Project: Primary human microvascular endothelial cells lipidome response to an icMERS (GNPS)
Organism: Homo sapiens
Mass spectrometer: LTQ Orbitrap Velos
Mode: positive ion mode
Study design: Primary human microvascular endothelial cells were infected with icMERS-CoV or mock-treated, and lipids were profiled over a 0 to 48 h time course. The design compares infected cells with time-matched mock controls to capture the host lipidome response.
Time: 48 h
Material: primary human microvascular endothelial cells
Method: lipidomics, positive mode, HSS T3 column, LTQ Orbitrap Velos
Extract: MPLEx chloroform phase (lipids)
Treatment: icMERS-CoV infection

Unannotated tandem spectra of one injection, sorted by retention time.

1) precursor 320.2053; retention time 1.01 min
303.0501 | 100,
302.1396 | 47,
285.0729 | 38,
275.2312 | 20,
259.9529 | 12,
257.1249 | 10,
157.1661 | 15,
101.0851 | 10,
99.1100 | 16,
97.1010 | 19

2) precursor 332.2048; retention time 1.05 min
315.1762 | 100,
314.3187 | 32,
297.1755 | 17,
296.3043 | 6,
287.0984 | 36,
269.2039 | 24,
227.1892 | 6,
203.1133 | 6,
185.2358 | 8,
111.0340 | 6

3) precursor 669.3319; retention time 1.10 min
652.3532 | 100,
651.3101 | 21,
609.2364 | 5,
578.7045 | 6,
501.2090 | 5,
484.4497 | 9,
391.3922 | 6,
340.0551 | 20,
318.8815 | 5,
295.2238 | 68

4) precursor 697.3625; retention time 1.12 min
680.4183 | 90,
679.6301 | 20,
678.7493 | 23,
653.5020 | 11,
610.7137 | 11,
495.2236 | 10,
351.1739 | 10,
340.0412 | 24,
323.3050 | 100,
305.2971 | 24

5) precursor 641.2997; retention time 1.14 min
624.3684 | 100,
623.5110 | 8,
622.7985 | 15,
606.8645 | 6,
583.7921 | 8,
556.8431 | 7,
511.1698 | 8,
383.1948 | 6,
341.2092 | 6,
327.0963 | 8

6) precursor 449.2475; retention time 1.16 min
433.2334 | 100,
432.3288 | 91,
415.3049 | 45,
414.4265 | 55,
407.1474 | 36,
405.1300 | 57,
387.1165 | 55,
311.2411 | 52,
157.0807 | 33,
99.1357 | 62

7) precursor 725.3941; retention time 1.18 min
708.4034 | 100,
707.2276 | 96,
690.1976 | 24,
681.0720 | 36,
666.5200 | 32,
665.3135 | 56,
628.1491 | 34,
612.3207 | 35,
595.3633 | 28,
340.0093 | 63

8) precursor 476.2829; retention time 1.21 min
459.3468 | 100,
458.4314 | 17,
441.3352 | 11,
431.2352 | 17,
420.2838 | 9,
416.3887 | 9,
399.3562 | 11,
346.3034 | 20,
123.0808 | 15,
99.1311 | 9

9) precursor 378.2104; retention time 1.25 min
361.2597 | 58,
360.3383 | 100,
315.1887 | 45,
248.1588 | 56,
157.0920 | 30,
141.1696 | 29,
123.0230 | 47,
115.1120 | 59,
113.1532 | 56,
101.0058 | 47

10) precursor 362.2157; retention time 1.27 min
346.0282 | 9,
345.1951 | 100,
344.2135 | 30,
327.2042 | 23,
325.9853 | 9,
317.1699 | 17,
299.1429 | 11,
232.2103 | 23,
157.0450 | 11,
126.8552 | 9

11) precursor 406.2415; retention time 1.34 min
389.3145 | 100,
388.4597 | 74,
371.4084 | 31,
361.2360 | 34,
346.1713 | 21,
343.0439 | 43,
332.3082 | 19,
311.2994 | 22,
304.2031 | 19,
276.2998 | 67

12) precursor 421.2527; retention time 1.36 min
404.2632 | 41,
403.4337 | 100,
385.2089 | 32,
378.1890 | 18,
377.1572 | 32,
376.2495 | 77,
375.3217 | 16,
363.1844 | 23,
333.3353 | 20,
155.0464 | 27

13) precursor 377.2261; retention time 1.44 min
360.0673 | 56,
359.0965 | 100,
341.7757 | 20,
332.3860 | 27,
319.0510 | 16,
314.3408 | 22,
300.2174 | 13,
247.1350 | 13,
158.0882 | 16,
113.0630 | 25

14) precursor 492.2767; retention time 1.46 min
476.2750 | 17,
475.3242 | 100,
474.1488 | 15,
433.2510 | 18,
405.2395 | 11,
395.1607 | 15,
363.2278 | 14,
293.2014 | 12,
282.0169 | 13,
179.1434 | 11

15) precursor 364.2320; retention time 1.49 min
347.2421 | 90,
346.2954 | 100,
321.1971 | 25,
319.3502 | 24,
301.1700 | 30,
276.1428 | 23,
251.2212 | 58,
123.1564 | 36,
115.0290 | 34,
97.0281 | 29

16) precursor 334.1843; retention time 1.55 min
317.2065 | 49,
316.3082 | 100,
291.2499 | 28,
278.1690 | 29,
271.1811 | 55,
204.0908 | 30,
169.1242 | 46,
123.0860 | 33,
113.1452 | 34,
109.0798 | 28

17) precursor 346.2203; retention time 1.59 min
329.3128 | 100,
311.2425 | 19,
301.2646 | 45,
283.3253 | 24,
281.3497 | 8,
269.2386 | 13,
247.0816 | 7,
243.2177 | 12,
137.0116 | 7,
125.1019 | 13

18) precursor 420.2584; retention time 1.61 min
403.2172 | 100,
402.0037 | 32,
385.1962 | 63,
375.2826 | 41,
357.1790 | 39,
339.2016 | 22,
290.3538 | 39,
269.1429 | 16,
157.0946 | 24,
99.0429 | 17

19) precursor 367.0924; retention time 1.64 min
349.2358 | 55,
340.1318 | 35,
331.3751 | 11,
321.2821 | 6,
309.0757 | 100,
307.2229 | 11,
279.3470 | 7,
267.2356 | 9,
237.2586 | 5,
123.1560 | 13

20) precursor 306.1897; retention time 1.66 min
289.1418 | 100,
288.3102 | 47,
271.2558 | 18,
264.1862 | 10,
261.1250 | 11,
245.9822 | 12,
243.2811 | 19,
219.2224 | 13,
202.1805 | 14,
115.0569 | 13

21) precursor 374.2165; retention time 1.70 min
358.3011 | 69,
357.2121 | 100,
330.2556 | 24,
316.6902 | 45,
312.3159 | 51,
293.1916 | 23,
271.1708 | 26,
270.2906 | 19,
181.1200 | 25,
157.1221 | 24

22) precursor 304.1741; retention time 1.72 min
287.2197 | 100,
286.2965 | 24,
269.1732 | 23,
263.2041 | 5,
261.0121 | 7,
259.0844 | 27,
241.1057 | 17,
227.2530 | 7,
216.1275 | 9,
132.9963 | 7

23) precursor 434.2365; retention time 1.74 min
417.3276 | 100,
416.3658 | 53,
399.2096 | 44,
390.3565 | 24,
389.2863 | 45,
371.3616 | 51,
322.9962 | 23,
183.1805 | 27,
169.0206 | 25,
156.9992 | 24

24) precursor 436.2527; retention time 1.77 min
419.3022 | 68,
400.9025 | 33,
391.1929 | 100,
377.1735 | 22,
373.2603 | 42,
348.7663 | 16,
306.3358 | 29,
165.0964 | 18,
123.0832 | 22,
113.0699 | 21

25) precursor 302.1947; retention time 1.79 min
285.2498 | 100,
284.2614 | 9,
279.0773 | 7,
267.2590 | 21,
256.9457 | 11,
256.1767 | 9,
227.1822 | 12,
179.1549 | 7,
127.1239 | 8,
97.0674 | 6

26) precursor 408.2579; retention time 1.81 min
391.2861 | 62,
390.2932 | 100,
363.2983 | 36,
349.0542 | 15,
309.2841 | 14,
295.0595 | 17,
278.3023 | 31,
141.0866 | 17,
113.0985 | 13,
97.0770 | 15

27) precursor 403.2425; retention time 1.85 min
386.2841 | 100,
385.2501 | 89,
367.0628 | 30,
359.3530 | 44,
358.6541 | 79,
345.0527 | 52,
305.0222 | 31,
273.0575 | 34,
271.1563 | 47,
255.1063 | 43

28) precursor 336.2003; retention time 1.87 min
319.3389 | 56,
318.3154 | 100,
301.1140 | 21,
278.1983 | 8,
276.2526 | 12,
272.9254 | 24,
249.1115 | 10,
248.2258 | 17,
191.9319 | 11,
175.1730 | 11

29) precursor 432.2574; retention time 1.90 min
415.2797 | 100,
413.9328 | 7,
397.3126 | 14,
387.1792 | 33,
369.2115 | 29,
323.0648 | 6,
320.9965 | 11,
302.2131 | 9,
171.0461 | 12,
99.0998 | 8

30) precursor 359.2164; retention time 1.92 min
342.2004 | 56,
341.2867 | 100,
318.0357 | 20,
314.1671 | 52,
303.3606 | 21,
297.2864 | 25,
296.1797 | 25,
271.2994 | 22,
211.2028 | 30,
187.2071 | 29

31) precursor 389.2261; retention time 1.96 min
375.3977 | 13,
372.2532 | 79,
371.2917 | 100,
354.2737 | 12,
353.1846 | 16,
344.2888 | 32,
343.4138 | 12,
331.2664 | 13,
326.2267 | 15,
288.9422 | 23

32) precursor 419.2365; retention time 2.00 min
402.2169 | 60,
401.0963 | 100,
384.2695 | 27,
374.3897 | 42,
358.8286 | 18,
356.2542 | 52,
338.2133 | 20,
275.2293 | 31,
127.0606 | 32,
123.1372 | 18

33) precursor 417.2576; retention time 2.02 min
417.2571 | 53,
400.2813 | 72,
399.3136 | 100,
372.4008 | 31,
361.1688 | 28,
359.3296 | 23,
357.0064 | 61,
354.2728 | 27,
343.1354 | 28,
329.2220 | 23

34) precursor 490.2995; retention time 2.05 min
474.3541 | 41,
473.3158 | 100,
455.4337 | 33,
436.4010 | 17,
428.0500 | 40,
416.7701 | 18,
393.1177 | 28,
361.2052 | 30,
349.8323 | 26,
303.2597 | 19

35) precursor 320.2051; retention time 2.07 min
303.1899 | 100,
302.2388 | 26,
285.1717 | 44,
275.3251 | 36,
257.1863 | 34,
159.2079 | 37,
157.0193 | 17,
113.1348 | 37,
99.1021 | 19,
97.1234 | 17

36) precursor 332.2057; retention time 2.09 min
315.0800 | 100,
313.1323 | 9,
304.1971 | 10,
297.2254 | 12,
287.0523 | 43,
269.3060 | 21,
255.1255 | 13,
227.0888 | 12,
221.0435 | 7,
185.0318 | 9

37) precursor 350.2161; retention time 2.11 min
333.3255 | 34,
332.2211 | 100,
305.1831 | 18,
291.2594 | 14,
290.3584 | 11,
276.3127 | 30,
265.2756 | 15,
218.2213 | 10,
157.1787 | 9,
113.0594 | 17

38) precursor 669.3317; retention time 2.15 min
652.4031 | 100,
651.3032 | 39,
611.3969 | 9,
609.2793 | 10,
571.3632 | 9,
451.8116 | 8,
340.1329 | 35,
335.2722 | 9,
295.3255 | 97,
207.0669 | 8

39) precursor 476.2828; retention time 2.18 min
460.4683 | 78,
458.8353 | 70,
433.3921 | 30,
432.3794 | 100,
419.0572 | 44,
414.2982 | 70,
389.3606 | 35,
347.2041 | 59,
289.0507 | 30,
123.1396 | 29

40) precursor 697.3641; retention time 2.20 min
680.5228 | 100,
679.7134 | 45,
678.8546 | 10,
639.0499 | 9,
625.3359 | 10,
577.5627 | 20,
541.1072 | 9,
512.4096 | 15,
511.3867 | 10,
340.0039 | 34

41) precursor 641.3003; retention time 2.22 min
632.2688 | 14,
624.4191 | 100,
623.5784 | 73,
599.4974 | 10,
597.0072 | 21,
567.4043 | 20,
428.7191 | 11,
340.2481 | 21,
267.2715 | 75,
223.1075 | 12

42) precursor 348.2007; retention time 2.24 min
331.1126 | 100,
330.2205 | 65,
303.1140 | 40,
292.2073 | 21,
285.0882 | 62,
139.0927 | 16,
136.9340 | 35,
125.1669 | 14,
113.1133 | 26,
99.0306 | 19

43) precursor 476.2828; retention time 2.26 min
459.4381 | 100,
458.7318 | 47,
441.3392 | 17,
431.2603 | 31,
416.3204 | 12,
413.2108 | 35,
395.1637 | 10,
346.3751 | 28,
153.1982 | 10,
111.1213 | 8

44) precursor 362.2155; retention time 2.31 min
345.2398 | 100,
317.2024 | 25,
302.3209 | 10,
299.2560 | 21,
232.1093 | 16,
216.0034 | 10,
141.1519 | 16,
137.1283 | 10,
113.0552 | 12,
99.0254 | 41

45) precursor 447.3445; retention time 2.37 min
431.1194 | 8,
430.1469 | 8,
429.1248 | 7,
403.1489 | 3,
319.2769 | 4,
307.3281 | 36,
289.1624 | 91,
149.0465 | 7,
141.1111 | 100,
99.1347 | 26

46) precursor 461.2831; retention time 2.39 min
444.2530 | 100,
442.8529 | 53,
417.0520 | 41,
415.6544 | 50,
401.1366 | 28,
398.3477 | 41,
321.0948 | 32,
303.2936 | 42,
289.1481 | 73,
155.1275 | 47

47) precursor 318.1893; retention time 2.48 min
301.1680 | 100,
300.3352 | 10,
283.2587 | 17,
273.2864 | 16,
255.0741 | 15,
156.9680 | 22,
123.0655 | 8,
113.1210 | 9,
99.1312 | 13,
97.1334 | 14

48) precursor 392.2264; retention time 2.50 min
375.2191 | 68,
374.3521 | 100,
347.2482 | 34,
329.1645 | 28,
280.2282 | 55,
279.2419 | 28,
150.0127 | 21,
149.0856 | 46,
122.9908 | 16,
97.1014 | 22

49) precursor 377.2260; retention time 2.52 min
360.9442 | 14,
360.2316 | 51,
359.1255 | 100,
342.3692 | 24,
341.3452 | 22,
332.2943 | 29,
331.1459 | 12,
321.1280 | 12,
247.2687 | 12,
133.1113 | 12

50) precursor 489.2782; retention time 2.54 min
472.3377 | 100,
471.5775 | 90,
444.2046 | 16,
441.0054 | 16,
433.3745 | 35,
426.4959 | 27,
401.1746 | 20,
397.2791 | 16,
255.1573 | 14,
183.1732 | 15

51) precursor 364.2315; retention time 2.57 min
347.3172 | 87,
346.2994 | 100,
319.2271 | 43,
318.3210 | 40,
301.1550 | 59,
234.1748 | 39,
169.1781 | 65,
123.1424 | 27,
101.1158 | 24,
99.1199 | 42

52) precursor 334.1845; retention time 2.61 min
317.3224 | 100,
299.1888 | 44,
289.2124 | 73,
271.2159 | 32,
149.0977 | 53,
141.0261 | 33,
115.1377 | 50,
113.1109 | 40,
101.1225 | 46,
99.0464 | 31

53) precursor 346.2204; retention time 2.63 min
329.0932 | 100,
328.2672 | 21,
311.2521 | 13,
301.2438 | 32,
283.2767 | 13,
272.2687 | 11,
265.2524 | 11,
227.1251 | 15,
157.0927 | 8,
145.9680 | 9

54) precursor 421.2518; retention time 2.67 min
413.3488 | 28,
412.6881 | 72,
412.0522 | 12,
404.9105 | 14,
404.0708 | 48,
403.1573 | 100,
376.3301 | 96,
361.7892 | 14,
319.2432 | 12,
157.1019 | 12

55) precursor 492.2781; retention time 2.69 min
485.4154 | 15,
484.4745 | 49,
476.3106 | 31,
475.3783 | 100,
458.0680 | 11,
448.3036 | 15,
435.3706 | 9,
433.2449 | 11,
391.3507 | 7,
349.3915 | 7

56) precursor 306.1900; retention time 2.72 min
289.1629 | 89,
288.1932 | 100,
278.1771 | 7,
271.1293 | 17,
270.1728 | 7,
262.2092 | 8,
261.1904 | 10,
260.2663 | 10,
251.1693 | 13,
229.2124 | 7

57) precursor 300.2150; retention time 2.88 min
285.2026 | 5,
283.1260 | 100,
282.1623 | 37,
265.2757 | 7,
255.2805 | 9,
254.2326 | 15,
244.1504 | 5,
226.0729 | 5,
202.2416 | 5,
200.2086 | 5

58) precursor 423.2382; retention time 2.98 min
415.3855 | 6,
414.6982 | 30,
406.4363 | 13,
405.3203 | 100,
395.3594 | 4,
387.3906 | 13,
377.3607 | 12,
367.1989 | 8,
363.2827 | 5,
321.2532 | 6

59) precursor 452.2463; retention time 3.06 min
443.7463 | 24,
435.3890 | 100,
434.3713 | 38,
433.4390 | 6,
407.3690 | 19,
157.1546 | 9,
123.0904 | 10,
113.0608 | 16,
99.0453 | 12,
97.0403 | 10

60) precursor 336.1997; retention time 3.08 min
319.2860 | 69,
318.2397 | 100,
301.3105 | 18,
300.2643 | 12,
169.0812 | 14,
136.1602 | 25,
123.1151 | 18,
115.1421 | 18,
101.1105 | 18,
97.1250 | 16
